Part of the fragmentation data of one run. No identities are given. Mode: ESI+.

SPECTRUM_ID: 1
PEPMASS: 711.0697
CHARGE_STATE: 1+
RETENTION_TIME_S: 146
No.,m/z,Int.
1,88.0636,6
2,106.1210,4
3,177.0436,97
4,179.0406,75
5,181.0377,8
6,189.0059,5
7,196.0661,5
8,230.0477,9
9,283.0498,70
10,285.0466,100
11,287.0439,23
12,336.0526,32
13,338.0501,53
14,340.0483,21

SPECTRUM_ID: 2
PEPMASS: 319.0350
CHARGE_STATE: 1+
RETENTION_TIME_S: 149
No.,m/z,Int.
1,143.9510,8
2,145.9669,7
3,157.9666,6
4,161.9616,8
5,183.9827,4
6,195.9819,2
7,250.0140,11
8,251.0145,4
9,259.9971,3
10,268.0245,33
11,269.0260,8
12,278.0086,100
13,278.9751,5
14,279.0101,26

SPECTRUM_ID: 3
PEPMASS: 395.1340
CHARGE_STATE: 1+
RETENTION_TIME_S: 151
No.,m/z,Int.
1,101.0597,3
2,205.0684,40
3,206.0723,2
4,213.0550,2
5,213.1350,1
6,312.3832,1
7,395.1335,100

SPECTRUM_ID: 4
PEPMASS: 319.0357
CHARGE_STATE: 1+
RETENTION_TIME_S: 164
No.,m/z,Int.
1,136.0619,11
2,143.9512,12
3,145.9667,7
4,152.0566,3
5,156.9590,3
6,157.9667,6
7,161.9617,13
8,183.9820,6
9,250.0143,12
10,259.9981,3
11,268.0239,37
12,269.0252,11
13,278.0085,100
14,279.0103,32

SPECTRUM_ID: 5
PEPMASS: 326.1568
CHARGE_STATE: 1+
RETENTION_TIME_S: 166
No.,m/z,Int.
1,117.0910,4
2,152.0567,100
3,153.0604,6
4,190.9848,7
5,210.0626,10
6,241.0219,4
7,257.0170,12
8,272.9806,3
9,285.0105,23

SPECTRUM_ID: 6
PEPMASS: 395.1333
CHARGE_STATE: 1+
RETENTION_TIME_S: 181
No.,m/z,Int.
1,101.0593,2
2,112.0504,8
3,152.0565,5
4,174.0388,4
5,194.1468,1
6,205.0685,36
7,206.0727,5
8,213.0524,2
9,395.1337,100

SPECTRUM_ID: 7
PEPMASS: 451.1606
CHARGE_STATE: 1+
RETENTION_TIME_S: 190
No.,m/z,Int.
1,104.1070,100
2,105.1104,7
3,136.0616,5
4,152.0568,40
5,184.0639,41
6,185.0674,2
7,268.1043,3

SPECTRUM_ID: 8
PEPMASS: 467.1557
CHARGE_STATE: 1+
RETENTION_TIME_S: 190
No.,m/z,Int.
1,104.1070,100
2,105.1102,5
3,152.0567,24
4,184.0639,26

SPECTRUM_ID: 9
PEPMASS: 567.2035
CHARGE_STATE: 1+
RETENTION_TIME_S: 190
No.,m/z,Int.
1,104.1070,100
2,105.1101,6
3,152.0567,13
4,287.1631,52
5,288.1653,8

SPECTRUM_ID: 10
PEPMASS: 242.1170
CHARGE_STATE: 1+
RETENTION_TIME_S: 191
No.,m/z,Int.
1,104.1070,34
2,105.1103,2
3,184.0639,100
4,185.0671,10
5,242.1170,12

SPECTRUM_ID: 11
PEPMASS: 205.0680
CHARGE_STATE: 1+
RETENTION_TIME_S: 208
No.,m/z,Int.
1,86.0965,12
2,146.9722,47
3,188.0812,4
4,205.0683,100

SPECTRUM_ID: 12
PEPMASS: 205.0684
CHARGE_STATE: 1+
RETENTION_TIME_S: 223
No.,m/z,Int.
1,106.9767,2
2,146.0271,7
3,187.1231,7
4,202.1458,2
5,205.0683,100

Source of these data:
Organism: Homo sapiens
MS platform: Q Exactive
Study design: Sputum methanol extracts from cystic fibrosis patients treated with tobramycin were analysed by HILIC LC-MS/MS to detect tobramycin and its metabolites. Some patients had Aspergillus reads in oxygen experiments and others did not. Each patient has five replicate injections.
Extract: methanol, then water/methanol 4:1
Clinical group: cystic fibrosis
Aspergillus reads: present
Method: HILIC positive DDA Q Exactive
Treatment: tobramycin
Material: sputum
Dataset: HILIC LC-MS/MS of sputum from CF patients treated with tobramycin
